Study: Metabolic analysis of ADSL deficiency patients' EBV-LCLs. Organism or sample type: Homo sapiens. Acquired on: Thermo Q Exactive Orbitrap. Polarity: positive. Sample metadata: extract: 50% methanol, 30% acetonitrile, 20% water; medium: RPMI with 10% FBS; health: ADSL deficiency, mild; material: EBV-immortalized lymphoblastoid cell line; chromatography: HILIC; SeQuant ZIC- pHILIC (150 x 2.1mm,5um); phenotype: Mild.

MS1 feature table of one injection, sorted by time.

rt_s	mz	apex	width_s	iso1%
786	78.896	8.7e4	34	-
786	78.880	8.4e4	28	-
787	621.945	3.6e5	19	-
787	529.987	3.4e5	22	-
787	212.106	3.2e5	14	-
787	570.999	3.1e5	25	24
787	746.098	2.4e5	10	-
787	724.075	2.2e5	28	-
787	709.504	9.7e4	20	-
787	212.112	9.2e4	9	-
787	211.108	8.5e4	73	-
789	621.820	5.4e5	35	-
789	723.788	2.2e5	28	-
789	215.094	1.9e5	42	-
790	212.085	4.3e5	60	-
790	214.099	4.0e5	47	-
790	623.443	3.0e5	29	-
790	830.588	2.8e5	28	62
790	212.129	2.1e5	11	-
790	834.585	1.3e5	14	-
790	703.358	1.1e5	23	-
790	468.389	1.0e5	46	-
790	703.645	9.6e4	23	-
790	182.118	8.3e4	11	-
791	712.076	4.6e5	37	-
791	831.420	2.2e5	10	-
791	529.969	1.1e5	15	-
791	444.031	9.5e4	9	-
791	117.091	9.0e4	18	-
792	404.025	3.2e5	15	-
792	844.418	2.4e5	18	-
792	622.071	2.0e5	16	-
792	270.181	1.7e5	35	-
792	251.175	1.1e5	251	-
792	708.220	8.2e4	13	-
794	712.506	4.2e5	41	-
794	212.063	1.8e5	14	-
794	623.693	1.8e5	20	-
794	832.086	1.7e5	24	-
794	844.752	1.4e5	25	-
794	242.158	9.3e4	20	-
794	706.368	9.3e4	16	-
795	98.984	3.3e5	14	-
795	712.649	3.1e5	38	-
795	623.569	2.3e5	20	-
795	263.087	1.5e5	9	-
795	766.699	8.9e4	9	-
796	712.363	6.8e5	25	-
796	212.087	4.7e5	47	-
796	175.144	2.3e5	13	-
796	212.127	1.6e5	37	-
796	212.180	9.6e4	54	-
796	820.751	8.5e4	16	-
798	112.051	3.7e5	31	-
798	315.158	2.3e5	64	-
798	249.071	1.4e5	8	-
798	164.057	1.3e5	14	-
798	262.051	1.2e5	33	-
798	101.107	1.0e5	155	-
798	162.076	9.7e4	327	-
799	623.318	3.0e5	12	-
799	105.074	2.7e5	138	-
799	831.920	2.3e5	27	-
799	623.192	1.9e5	13	-
799	712.007	1.4e5	13	-
799	383.217	1.3e5	206	-
799	262.897	1.3e5	19	-
799	342.202	1.2e5	34	-
799	142.939	9.8e4	20	-
799	86.096	8.3e4	22	-
799	154.044	8.1e4	22	-
800	712.219	5.4e5	39	-
800	831.089	2.3e5	29	-
800	175.108	1.1e5	124	-
801	300.892	9.8e4	83	-
801	231.134	9.3e4	324	-
801	164.921	8.2e4	11	-
803	830.755	3.8e5	36	-
803	711.933	3.3e5	8	40
803	830.921	3.0e5	20	-
803	831.256	1.4e5	34	-
804	712.791	1.7e5	33	-
804	610.184	9.2e4	10	-
804	267.159	8.4e4	59	-
806	830.420	1.5e5	12	-
808	124.076	9.7e4	162	-
809	779.517	1.5e5	17	-
809	705.644	9.8e4	9	-
809	271.166	8.1e4	139	-
809	290.161	8.0e4	13	-
810	458.861	8.0e4	23	-
812	137.059	1.5e5	36	-
813	112.087	2.3e5	289	-
813	268.104	1.4e5	191	-
813	198.124	1.2e5	146	-
813	212.081	1.1e5	50	-
813	246.134	1.1e5	81	-
815	98.984	3.7e5	23	-
815	156.077	1.3e5	76	-
815	622.071	1.3e5	9	-
